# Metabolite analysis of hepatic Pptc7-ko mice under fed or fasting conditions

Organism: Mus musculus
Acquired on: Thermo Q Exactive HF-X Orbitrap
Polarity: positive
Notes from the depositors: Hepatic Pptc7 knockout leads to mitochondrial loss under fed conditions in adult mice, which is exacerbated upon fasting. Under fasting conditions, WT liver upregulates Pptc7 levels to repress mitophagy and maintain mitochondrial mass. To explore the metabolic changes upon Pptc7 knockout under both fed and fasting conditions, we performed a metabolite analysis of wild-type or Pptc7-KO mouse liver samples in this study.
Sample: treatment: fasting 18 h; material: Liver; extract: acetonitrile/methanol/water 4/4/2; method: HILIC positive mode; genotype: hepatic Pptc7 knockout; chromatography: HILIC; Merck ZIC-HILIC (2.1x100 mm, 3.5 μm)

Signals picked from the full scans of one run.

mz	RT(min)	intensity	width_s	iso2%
792.5528	7.39	2.0e6	4	-
793.5570	7.39	1.6e6	3	-
768.5891	7.39	1.6e6	2	-
806.0615	7.39	7.1e5	4	-
840.6208	7.39	5.7e5	2	-
768.5529	7.40	1.7e6	3	-
888.5613	7.40	6.0e5	4	-
794.0589	7.40	5.7e5	4	-
800.6166	7.41	1.9e6	4	-
824.5529	7.41	1.1e6	4	-
798.5980	7.41	6.6e5	4	-
795.5693	7.42	6.9e5	4	-
789.5456	7.42	3.2e5	5	-
801.5442	7.42	2.9e5	5	-
769.5577	7.43	1.1e6	6	-
794.5072	7.43	5.7e5	4	-
776.5785	7.43	5.0e5	3	-
800.5763	7.43	3.2e5	4	-
184.0732	7.44	2.4e6	7	-
840.5613	7.44	8.7e5	3	36
771.0615	7.44	6.2e5	3	-
747.6068	7.44	3.6e5	3	-
779.0502	7.44	2.9e5	4	-
746.5682	7.45	2.6e6	3	-
781.0517	7.45	1.5e6	5	-
774.5628	7.45	1.2e6	4	-
856.5385	7.45	1.1e6	4	-
398.7617	7.45	1.0e6	4	-
875.5076	7.45	1.0e6	4	-
753.4779	7.45	7.6e5	5	-
729.5240	7.45	2.6e5	4	-
335.2689	7.46	2.0e6	16	-
862.5531	7.46	1.5e6	6	-
816.6206	7.46	1.2e6	5	-
865.5273	7.46	9.1e5	5	-
766.5343	7.46	4.3e5	4	-
144.1383	7.46	2.4e5	5	-
90.0554	7.46	2.4e5	6	-
150.1124	7.47	1.7e6	4	-
74.0970	7.47	1.4e6	4	-
194.1387	7.47	4.5e5	2	-
720.5899	7.47	3.5e5	2	-
413.3453	7.47	3.1e5	5	-
119.1262	7.47	3.0e5	3	-
129.1023	7.48	2.5e6	4	-
706.5373	7.48	1.8e6	3	-
156.1131	7.48	1.7e6	3	-
750.5223	7.48	1.7e6	3	74
172.0943	7.48	1.3e6	3	-
216.1206	7.48	1.0e6	2	-
509.4314	7.48	9.6e5	3	-
253.2384	7.48	8.7e5	3	-
115.0868	7.48	6.8e5	4	-
100.1125	7.48	5.7e5	4	-
170.1287	7.48	5.4e5	10	-
234.1964	7.48	5.1e5	4	-
180.1494	7.48	5.0e5	3	-
834.5269	7.48	4.9e5	7	-
720.5527	7.48	4.7e5	2	-
137.1073	7.48	4.6e5	4	-
728.5213	7.48	4.3e5	4	-
844.5258	7.48	2.9e5	9	-
502.2793	7.48	2.5e5	2	-
170.9698	7.48	2.4e5	4	-
190.1260	7.49	2.0e6	17	-
812.5434	7.49	1.8e6	8	-
225.0294	7.49	6.4e5	19	-
158.9723	7.49	6.3e5	14	-
858.5230	7.49	5.7e5	6	-
240.1018	7.49	4.4e5	8	-
395.2971	7.49	4.1e5	9	-
157.9744	7.49	2.5e5	14	-
651.5345	7.49	2.4e5	8	-
200.9966	7.50	2.7e6	13	14
104.1074	7.50	1.7e6	4	-
420.3084	7.50	1.5e6	5	-
808.5129	7.50	1.5e6	8	26
247.0039	7.50	1.1e6	9	13
240.9754	7.50	1.0e6	8	-
363.9548	7.50	9.2e5	7	-
241.0254	7.50	9.1e5	12	-
701.4098	7.50	6.0e5	9	-
382.2948	7.50	6.0e5	10	-
297.9910	7.50	4.3e5	7	-
426.9872	7.50	4.2e5	8	-
223.0582	7.50	4.2e5	33	-
420.9703	7.50	4.2e5	7	-
323.0398	7.50	3.8e5	9	-
438.2980	7.50	3.6e5	4	-
379.9937	7.50	3.6e5	6	-
240.0276	7.50	3.6e5	10	-
278.9553	7.50	3.5e5	9	-
140.9857	7.50	3.0e5	10	-
357.9877	7.50	2.9e5	8	-
398.9645	7.50	2.9e5	5	-
208.0750	7.50	2.7e5	19	-
338.9673	7.50	2.6e5	7	-
364.0164	7.50	2.6e5	7	-
504.3264	7.50	2.5e5	5	-
322.9799	7.50	2.4e5	17	-
262.9815	7.51	2.7e6	9	-
140.0018	7.51	2.2e6	36	-
107.9671	7.51	9.5e5	4	-
120.9664	7.51	6.7e5	12	-
185.0213	7.51	5.2e5	35	-
329.0070	7.51	5.0e5	7	-
263.0314	7.51	4.9e5	9	-
297.9258	7.51	3.6e5	7	-
339.0176	7.51	3.4e5	8	-
453.1673	7.51	2.8e5	20	-
362.9570	7.51	2.5e5	5	-
116.0708	7.51	2.5e5	7	-
418.2924	7.51	2.4e5	6	-
302.1961	7.51	2.4e5	10	-
280.9541	7.52	7.1e5	7	-
139.0179	7.52	5.1e5	34	-
124.0243	7.52	3.9e5	34	-
206.0774	7.53	1.6e6	35	-
344.9843	7.53	1.4e6	8	-
304.0079	7.53	7.0e5	8	-
124.0871	7.53	5.2e5	17	-
206.0274	7.53	4.6e5	10	-
79.9903	7.53	4.1e5	34	-
166.0546	7.53	3.4e5	20	-
183.0615	7.53	2.7e5	33	-
105.0427	7.54	2.9e6	34	-
281.9519	7.54	1.8e6	8	-
723.5129	7.54	1.1e6	25	-
386.3263	7.54	9.3e5	9	-
144.9822	7.54	8.5e5	24	-
392.2772	7.54	7.2e5	8	-
184.0029	7.54	4.4e5	21	-
146.9803	7.54	3.5e5	26	-
859.5266	7.54	3.0e5	7	-
360.9580	7.54	2.9e5	8	-
187.9987	7.54	2.6e5	9	-
368.2794	7.58	2.2e6	10	-
394.2935	7.58	1.7e6	10	-
784.5158	7.58	5.4e5	8	-
407.9813	7.58	2.7e5	6	-
389.0104	7.59	5.6e5	14	-
437.1934	7.59	3.4e5	19	-
788.5454	7.60	3.3e5	7	-
188.0294	7.60	3.1e5	6	-
358.2950	7.60	3.0e5	12	-
227.0769	7.61	1.3e6	3	-
366.2621	7.61	4.0e5	10	-
274.1833	7.61	2.7e5	4	-
115.1233	7.62	3.8e5	24	-
152.0567	7.62	2.8e5	6	-
162.1488	7.62	2.7e5	5	-
174.0387	7.62	2.7e5	6	-
155.1179	7.64	4.8e5	4	-
167.1179	7.64	2.8e5	8	-
243.1161	7.64	2.7e5	3	-
198.0583	7.65	5.3e5	6	-
342.2637	7.66	1.4e6	10	-
650.4386	7.66	2.8e5	4	-
703.5748	7.66	2.6e6	9	-
473.2646	7.66	2.0e6	25	6
143.1179	7.66	7.0e5	8	-
725.5568	7.66	5.7e5	9	-
370.0043	7.66	5.2e5	8	-
398.2415	7.66	4.1e5	31	-
328.0296	7.66	3.3e5	7	-
284.0038	7.66	3.1e5	13	-
232.0249	7.66	2.4e5	9	-
906.5795	7.66	2.3e5	10	-
266.0311	7.68	3.1e6	10	-
685.4355	7.68	1.7e6	19	15
572.4270	7.68	1.5e6	4	-
250.0536	7.68	1.4e6	9	16
586.4425	7.68	1.3e6	4	-
310.0571	7.68	1.3e6	6	-
357.0506	7.68	1.2e6	7	-
307.0076	7.68	1.2e6	14	-
285.0016	7.68	9.5e5	10	-
395.0599	7.68	7.9e5	7	-
680.4801	7.68	7.8e5	77	-
247.1665	7.68	7.7e5	24	-
433.0367	7.68	7.6e5	8	-
335.0561	7.68	7.0e5	8	17
477.0630	7.68	6.5e5	6	-
225.0046	7.68	6.4e5	9	-
246.9956	7.68	5.4e5	10	-
196.1444	7.68	5.3e5	5	-
236.1757	7.68	4.7e5	20	-
401.0771	7.68	4.3e5	6	-
379.0825	7.68	4.3e5	6	-
461.0855	7.68	3.5e5	6	-
471.0459	7.68	3.4e5	6	-
540.0611	7.68	2.8e5	6	-
329.0275	7.68	2.6e5	7	-
309.9821	7.68	2.5e5	11	-
483.0806	7.68	2.5e5	6	-
439.0542	7.68	2.3e5	7	-
726.4624	7.68	2.3e5	8	-
351.0337	7.69	1.8e6	8	-
294.0797	7.69	5.7e5	6	-
325.9780	7.69	4.0e5	12	-
472.3424	7.69	4.0e5	3	-
315.9990	7.69	3.1e5	9	-
244.0492	7.69	3.0e5	5	-
597.0752	7.69	2.9e5	6	-
326.0396	7.69	2.9e5	9	-
455.0687	7.69	2.6e5	7	-
269.0307	7.69	2.6e5	6	-
243.9752	7.69	2.4e5	10	-
559.0663	7.69	2.3e5	6	-
112.0872	7.70	9.0e5	10	-
233.9961	7.70	6.7e5	9	-
179.0352	7.70	5.5e5	10	-
291.0215	7.70	4.6e5	6	-
209.0270	7.70	4.0e5	8	-
134.1176	7.71	2.4e6	13	-
104.1074	7.71	1.8e6	13	-
470.3242	7.71	4.4e5	3	-
454.3891	7.72	2.5e6	3	-
111.0920	7.72	1.4e6	6	-
313.0245	7.72	1.1e6	11	-
291.0301	7.72	4.9e5	14	-
440.3731	7.72	3.2e5	3	-
820.5997	7.72	3.1e5	2	-
328.9980	7.72	2.6e5	9	-
452.3734	7.73	2.1e6	3	-
87.0922	7.73	3.3e5	4	-
107.9672	7.74	1.3e6	14	-
450.3581	7.74	1.2e6	4	-
395.0278	7.74	2.5e5	11	-
112.0508	7.75	2.2e6	4	-
530.3431	7.75	1.2e6	2	-
389.2659	7.75	1.1e6	3	-
464.3136	7.75	8.0e5	3	-
524.3257	7.75	4.5e5	2	-
141.1386	7.75	2.5e5	8	-
262.9816	7.76	2.2e6	5	-
344.9843	7.76	9.6e5	4	-
247.0040	7.76	8.5e5	4	-
281.9519	7.76	6.1e5	5	-
271.9729	7.76	3.6e5	6	-
123.9409	7.76	3.3e5	30	-
231.1704	7.76	3.1e5	4	-
363.9552	7.76	2.9e5	4	-
228.0218	7.76	2.7e5	18	-
329.0075	7.76	2.6e5	4	-
166.0723	7.77	2.7e6	8	-
414.3577	7.77	2.6e6	3	-
244.0928	7.77	2.1e6	5	-
412.3421	7.77	2.1e6	3	-
266.0747	7.77	1.8e6	5	-
387.2505	7.77	1.3e6	2	-
107.9672	7.77	1.2e6	5	-
302.1458	7.77	9.4e5	5	-
528.3274	7.77	8.5e5	3	-
462.2979	7.77	6.4e5	3	-
117.0549	7.77	3.8e5	5	-
189.9699	7.77	3.6e5	18	-
248.1683	7.77	3.3e5	5	-
426.9872	7.77	3.1e5	3	-
599.5486	7.77	2.7e5	3	-
74.0971	7.78	1.2e6	4	-
224.1253	7.78	6.7e5	8	-
444.3087	7.78	5.5e5	4	-
498.3105	7.78	3.4e5	3	-
104.1074	7.79	2.6e6	4	-
188.0543	7.79	2.5e6	11	-
438.2982	7.79	1.4e6	3	-
504.3268	7.79	1.3e6	3	9
363.2506	7.79	7.2e5	3	-
374.9949	7.79	4.1e5	8	-
256.2998	7.79	3.6e5	45	-
341.2686	7.79	3.2e5	3	-
502.3120	7.79	3.2e5	3	-
526.2929	7.80	2.8e6	3	-
316.2481	7.80	1.4e6	9	-
835.6659	7.80	9.3e5	4	19
811.6684	7.80	9.3e5	4	-
400.8624	7.80	8.3e5	2	-
292.9919	7.80	6.4e5	8	-
548.2745	7.80	4.7e5	4	-
436.2828	7.80	4.5e5	3	-
399.8159	7.80	4.5e5	3	-
416.2769	7.80	4.3e5	3	-
361.2352	7.80	3.7e5	3	-
192.9445	7.80	2.9e5	30	-
833.6498	7.80	2.4e5	3	-
495.4155	7.81	1.9e6	5	8
418.2924	7.81	1.1e6	3	-
799.6701	7.81	4.7e5	3	-
809.6506	7.81	4.5e5	3	-
524.2750	7.81	4.1e5	3	-
211.0123	7.81	3.5e5	32	-
801.6840	7.81	3.2e5	4	-
502.2927	7.82	2.1e6	3	-
248.2114	7.82	2.1e6	4	-
787.6681	7.82	1.9e6	3	11
384.3110	7.82	1.1e6	4	-
252.0155	7.82	1.0e6	6	-
785.6529	7.82	1.0e6	3	-
314.2324	7.82	5.2e5	5	-
366.3365	7.82	3.0e5	8	-
408.3087	7.82	3.0e5	3	-
307.0250	7.82	3.0e5	6	-
807.6347	7.82	2.9e5	3	-
404.2768	7.82	2.8e5	2	-
392.2775	7.83	2.7e6	4	-
176.0294	7.83	2.0e6	6	-
150.9768	7.83	1.2e6	5	-
217.0059	7.83	1.1e6	6	-
236.0379	7.83	7.2e5	7	-
323.0024	7.83	5.9e5	5	-
247.0164	7.83	5.7e5	4	-
329.0192	7.83	4.9e5	5	-
256.1039	7.83	2.8e5	6	-
470.3842	7.83	2.5e5	6	-
195.0115	7.83	2.4e5	8	-
568.3399	7.84	2.3e6	6	7
299.0089	7.84	9.2e5	7	-
504.3061	7.84	7.0e5	3	-
590.3216	7.84	5.7e5	6	-
759.6350	7.84	3.8e5	3	-
468.3690	7.84	3.8e5	5	-
206.1174	7.84	2.4e5	3	-
442.3526	7.85	2.6e6	4	-
480.3086	7.85	1.6e6	4	-
566.3219	7.85	9.0e5	5	-
356.2791	7.85	6.5e5	4	-
444.3692	7.85	5.4e5	4	-
168.1495	7.85	4.3e5	23	-
139.1230	7.85	3.9e5	53	-
410.2667	7.85	3.9e5	3	-
476.2960	7.85	3.7e5	2	-
372.7776	7.85	3.0e5	2	-
731.6056	7.86	7.8e5	3	-
390.2611	7.86	7.8e5	3	-
199.1804	7.86	4.9e5	5	-
434.3122	7.86	4.3e5	36	-
152.1070	7.86	3.6e5	6	-
194.1652	7.86	3.0e5	13	-
277.0144	7.86	2.5e5	8	-
594.3765	7.86	2.3e5	4	-
478.2929	7.87	1.4e6	4	-
500.2751	7.87	2.9e5	5	-
725.5568	7.88	2.4e6	4	9
358.2950	7.88	1.6e6	5	-
440.3371	7.88	1.4e6	4	-
701.5591	7.88	7.3e5	3	-
214.0743	7.88	7.1e5	6	-
113.1076	7.88	2.8e5	33	-
562.3270	7.88	2.4e5	5	-
476.2750	7.89	1.1e6	4	-
689.5590	7.89	5.9e5	3	-
498.2572	7.89	2.7e5	3	-
558.2959	7.89	2.4e5	6	-
416.3370	7.90	2.2e6	4	-
414.3214	7.90	1.7e6	4	-
146.1176	7.90	7.8e5	4	-
438.3209	7.90	6.4e5	4	-
510.3555	7.90	6.3e5	4	-
624.3252	7.90	3.1e5	5	-
160.1331	7.90	3.1e5	4	-
236.0562	7.90	2.7e5	6	-
185.1648	7.91	2.5e6	6	-
366.2620	7.91	2.4e6	4	-
116.0709	7.91	2.2e6	4	-
234.1522	7.91	1.8e6	5	-
203.0151	7.91	1.5e6	6	-
534.2957	7.91	1.1e6	4	-
364.2456	7.91	6.7e5	3	-
594.3080	7.91	6.4e5	5	-
580.3604	7.91	4.2e5	4	-
481.4001	7.91	4.1e5	4	-
287.9925	7.91	2.9e5	5	-
285.0180	7.91	2.8e5	6	-
452.2773	7.91	2.8e5	3	-
218.9891	7.91	2.6e5	5	-
412.3056	7.92	1.2e6	4	-
494.3242	7.92	1.1e6	5	-
361.2734	7.92	8.7e5	3	-
600.3263	7.92	6.5e5	5	-
603.2969	7.92	4.4e5	6	-
241.2035	7.92	4.3e5	4	-
621.3037	7.92	3.5e5	3	-
578.3300	7.92	3.0e5	5	-
616.2898	7.92	2.7e5	4	-
516.3063	7.94	3.1e5	5	-
90.0919	7.95	2.0e6	6	-
568.3399	7.95	1.9e6	3	-
344.9844	7.95	1.3e6	9	-
284.9722	7.95	7.8e5	11	-
304.0078	7.95	5.3e5	10	-
590.3215	7.95	5.0e5	3	-
225.2073	7.95	4.3e5	28	-
148.0791	7.95	2.9e5	4	-
363.9548	7.95	2.7e5	8	-
278.9554	7.95	2.6e5	9	-
262.9815	7.96	2.5e6	9	-
247.0039	7.96	1.1e6	9	15
202.9692	7.96	8.5e5	19	-
351.0013	7.96	7.7e5	10	-
